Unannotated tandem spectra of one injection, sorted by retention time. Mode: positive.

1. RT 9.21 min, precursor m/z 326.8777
(81.0455,333) (90.0050,457) (90.9599,410) (90.9787,999) (158.9667,681) (159.9624,387) (160.9689,380) (161.1665,240) (165.9306,364) (180.9494,387) (190.8965,542) (190.9157,279) (207.1364,372) (225.0937,240) (238.8933,364) (281.9031,410) (282.8251,302) (284.9185,387) (293.1375,279) (309.2267,449) (310.2378,558) (322.8925,333)

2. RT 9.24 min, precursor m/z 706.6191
(129.0911,596) (177.1191,779) (181.1633,532) (206.1105,467) (241.2212,907) (250.8816,486) (255.2262,458) (256.2412,458) (270.2505,578) (290.9395,522) (315.2791,477) (427.1461,449) (457.9883,559) (489.3072,660) (490.8254,477) (579.2522,495) (579.9796,486) (593.3458,504) (649.4623,486) (689.5347,541) (704.0466,458) (706.6239,999)

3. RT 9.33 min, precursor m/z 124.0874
(123.0933,98) (123.9682,173) (124.0369,134) (124.0880,999)

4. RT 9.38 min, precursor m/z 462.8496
(90.9786,430) (158.9657,999) (161.1308,333) (226.9512,692) (227.9505,491) (232.9024,561) (249.9154,570) (264.8329,403) (265.1889,579) (274.9237,359) (295.0801,350) (296.8619,333) (317.0423,648) (326.8869,350) (327.8761,368) (333.8495,377) (346.7871,359) (350.8042,386) (360.2157,386) (363.2290,526) (446.7282,473) (447.8256,500)

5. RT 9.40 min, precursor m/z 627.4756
(98.0648,354) (115.1096,999) (117.0916,440) (125.1352,348) (170.9562,354) (173.1546,737) (175.1359,639) (185.1415,337) (214.1556,468) (227.1890,365) (231.1977,337) (234.1816,337) (235.1683,365) (243.1744,400) (261.2094,382) (272.1982,348) (281.2496,525) (291.8860,514) (301.2143,628) (331.2109,377) (593.4905,462) (627.4739,468)

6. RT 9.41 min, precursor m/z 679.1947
(135.1111,496) (142.9377,999) (164.9161,365) (197.1373,420) (215.1458,434) (226.9561,531) (264.8406,655) (266.8543,448) (280.2364,427) (282.2500,744) (283.2656,717) (285.8550,675) (310.8329,372) (327.2576,365) (512.2915,365) (528.6495,420) (632.6260,448) (635.0634,386) (641.4215,365) (677.4649,413) (677.6006,400) (679.1932,358)

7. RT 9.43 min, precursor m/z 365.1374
(80.9507,364) (90.9770,485) (135.0027,179) (139.0845,179) (157.0841,214) (158.9684,635) (159.9675,254) (160.9798,323) (184.8882,214) (226.9557,191) (227.9571,329) (240.2472,254) (252.8757,225) (295.0911,196) (296.1096,254) (296.8627,277) (298.8595,185) (323.1748,185) (338.8635,196) (347.2880,248) (347.3176,185) (365.1387,999)

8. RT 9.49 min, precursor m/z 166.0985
(124.0680,413) (124.0874,537) (125.0820,553) (149.0205,363) (149.1079,429) (166.0995,999)

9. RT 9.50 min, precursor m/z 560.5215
(82.9501,195) (158.9668,180) (183.1138,269) (226.9517,414) (238.9117,234) (255.0108,234) (255.2312,999) (256.2281,176) (258.2426,199) (266.2751,191) (269.2453,620) (269.2972,355) (270.2528,402) (326.8860,265) (352.8073,176) (416.7743,180) (417.3386,285) (474.9124,265) (513.8953,222) (543.4969,386) (545.4603,183) (558.4578,180)

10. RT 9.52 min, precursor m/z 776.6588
(99.0790,262) (108.0847,325) (161.0175,251) (184.8854,255) (200.9573,364) (216.9283,384) (219.2269,282) (226.9465,388) (251.1682,255) (281.2485,392) (282.2516,255) (295.2609,290) (309.2833,999) (310.2874,290) (367.2568,294) (447.3217,259) (525.3504,266) (600.4608,255) (622.4080,306) (679.4579,262) (774.5901,423) (776.6581,815)

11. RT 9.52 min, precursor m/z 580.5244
(90.9750,524) (117.0920,385) (132.9891,368) (161.0175,324) (164.9212,999) (171.1383,876) (182.9335,374) (185.1538,575) (199.1707,380) (211.0340,324) (252.2216,335) (280.2865,329) (283.1761,335) (283.2661,714) (284.2615,301) (296.2873,312) (311.2527,357) (343.3018,368) (360.9487,301) (446.8383,329) (562.5202,514) (578.4944,318)

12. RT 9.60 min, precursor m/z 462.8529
(82.9881,206) (90.9778,291) (145.9329,291) (158.9637,999) (170.0920,263) (171.1332,230) (184.8855,164) (226.9547,516) (226.9826,305) (227.0186,164) (228.9215,160) (264.7592,216) (265.0633,150) (265.2187,235) (295.2003,239) (346.7999,178) (352.7998,164) (388.1329,206) (418.7979,267) (442.0902,253) (443.1860,436) (448.3947,192)

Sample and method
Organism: Homo sapiens
Mass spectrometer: maXis
Study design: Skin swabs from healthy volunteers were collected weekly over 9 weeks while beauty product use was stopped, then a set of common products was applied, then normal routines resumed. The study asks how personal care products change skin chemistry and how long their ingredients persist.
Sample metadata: material: skin swab, Foot; time: week 9; treatment: personal products resumed; method: C18 positive ESI, maXis Q-TOF; clinical group: healthy
Project: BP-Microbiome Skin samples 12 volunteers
